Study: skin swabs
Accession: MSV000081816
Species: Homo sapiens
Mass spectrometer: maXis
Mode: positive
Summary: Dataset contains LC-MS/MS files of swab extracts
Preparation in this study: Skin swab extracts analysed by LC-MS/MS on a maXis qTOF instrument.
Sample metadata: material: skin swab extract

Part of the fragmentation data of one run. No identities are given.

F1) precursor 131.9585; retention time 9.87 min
103.9602(8) | 121.9651(100) | 123.9693(8) | 131.9612(51)

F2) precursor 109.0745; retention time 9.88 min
108.0785(13) | 109.0739(100) | 109.1839(4)

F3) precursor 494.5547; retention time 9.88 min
98.9825(22) | 228.1175(38) | 234.8214(12) | 243.2880(12) | 272.2462(14) | 286.0855(9) | 296.3228(12) | 341.9970(10) | 351.1431(12) | 366.0804(12) | 408.8177(10) | 441.7897(10) | 475.8273(10) | 494.5582(100)

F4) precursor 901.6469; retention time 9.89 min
117.0882(4) | 227.1991(3) | 273.1621(2) | 433.2739(3) | 488.9880(3) | 690.4714(3) | 701.4803(3) | 757.0264(3) | 872.5911(3) | 898.5900(3) | 898.7127(4) | 899.6113(6) | 899.7252(3) | 901.6558(100)

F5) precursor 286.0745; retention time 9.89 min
80.9466(2) | 82.9472(6) | 107.9665(5) | 153.0520(7) | 158.9614(3) | 162.1029(6) | 216.9198(4) | 228.1192(100) | 229.1254(15) | 245.8784(8) | 270.1462(9) | 284.2745(4) | 284.3232(15)

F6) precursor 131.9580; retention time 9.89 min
91.0037(21) | 103.9554(23) | 121.9467(26) | 121.9657(100) | 131.9604(94)

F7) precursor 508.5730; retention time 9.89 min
176.0643(4) | 225.8775(3) | 226.1022(4) | 228.1265(6) | 254.8221(6) | 270.3109(7) | 299.3484(3) | 310.3115(4) | 311.2654(3) | 316.7799(5) | 383.7774(3) | 468.9980(4) | 506.5519(3) | 508.5778(100)

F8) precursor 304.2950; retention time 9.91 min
208.0240(8) | 212.2353(35) | 249.0020(7) | 264.0938(9) | 304.2957(100)

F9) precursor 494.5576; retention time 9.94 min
154.1380(5) | 254.8824(3) | 255.1274(5) | 270.3112(4) | 270.3347(5) | 271.8909(6) | 274.7887(5) | 298.3506(6) | 343.8119(3) | 363.2099(5) | 425.7946(5) | 427.1683(4) | 492.4723(3) | 494.5605(100)

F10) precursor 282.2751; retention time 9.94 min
107.0926(12) | 190.9956(8) | 208.1909(7) | 221.2244(10) | 237.8907(1) | 240.1247(7) | 240.2658(24) | 242.0283(11) | 243.0361(8) | 244.8450(9) | 280.2564(8) | 282.2760(100)

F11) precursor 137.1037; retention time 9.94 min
108.0957(80) | 109.0739(100)

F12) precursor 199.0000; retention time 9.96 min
130.9720(18) | 148.9776(69) | 152.0911(18) | 158.9715(14) | 158.9896(17) | 159.9707(12) | 160.9711(10) | 171.9895(25) | 182.9565(28) | 199.0031(100)

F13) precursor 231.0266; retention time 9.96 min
116.9702(7) | 124.0817(10) | 133.9482(10) | 148.9731(7) | 158.9696(13) | 160.9683(19) | 171.9932(100) | 172.9788(10) | 173.9892(19) | 181.0017(7) | 183.9755(9) | 189.9998(14) | 214.1422(7) | 229.2731(13)

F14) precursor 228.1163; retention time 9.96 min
80.9517(10) | 90.9800(20) | 116.9503(8) | 128.9607(7) | 129.1513(9) | 145.9518(21) | 158.9639(31) | 164.0890(8) | 168.1762(7) | 179.0006(7) | 186.9776(10) | 200.9728(11) | 226.2137(13) | 228.1183(100)

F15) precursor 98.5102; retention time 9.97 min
74.9419(60) | 77.9994(62) | 78.9981(13) | 87.0028(70) | 88.0033(100) | 96.9964(59)

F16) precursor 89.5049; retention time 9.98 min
77.9989(17) | 78.9506(1) | 78.9975(15) | 81.9374(2) | 82.9970(12) | 83.9969(3) | 84.9274(2) | 86.0051(3) | 87.0039(100)

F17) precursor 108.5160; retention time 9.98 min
82.9940(20) | 87.0047(31) | 89.0074(21) | 90.8605(6) | 90.9430(12) | 92.0491(16) | 96.0096(27) | 97.9536(18) | 98.0145(100) | 99.8991(4) | 100.0183(2) | 100.0574(9)

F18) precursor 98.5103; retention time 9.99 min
77.9973(10) | 79.0036(14) | 81.9678(8) | 82.0027(16) | 82.9963(10) | 83.9956(24) | 87.0029(100) | 88.0037(29) | 88.0509(8) | 90.0085(25) | 92.8683(6) | 96.0079(3)

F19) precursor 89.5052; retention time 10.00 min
77.9977(42) | 82.9950(9) | 85.0042(8) | 87.0039(100) | 87.9604(2) | 88.0023(19)

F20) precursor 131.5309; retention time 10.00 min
85.0615(25) | 88.0156(29) | 89.9637(29) | 90.0096(45) | 90.9036(54) | 93.9296(19) | 111.0214(100) | 112.0145(29) | 113.9609(27) | 115.9657(25) | 118.9083(28) | 121.9089(23) | 121.9622(30) | 126.9734(44)
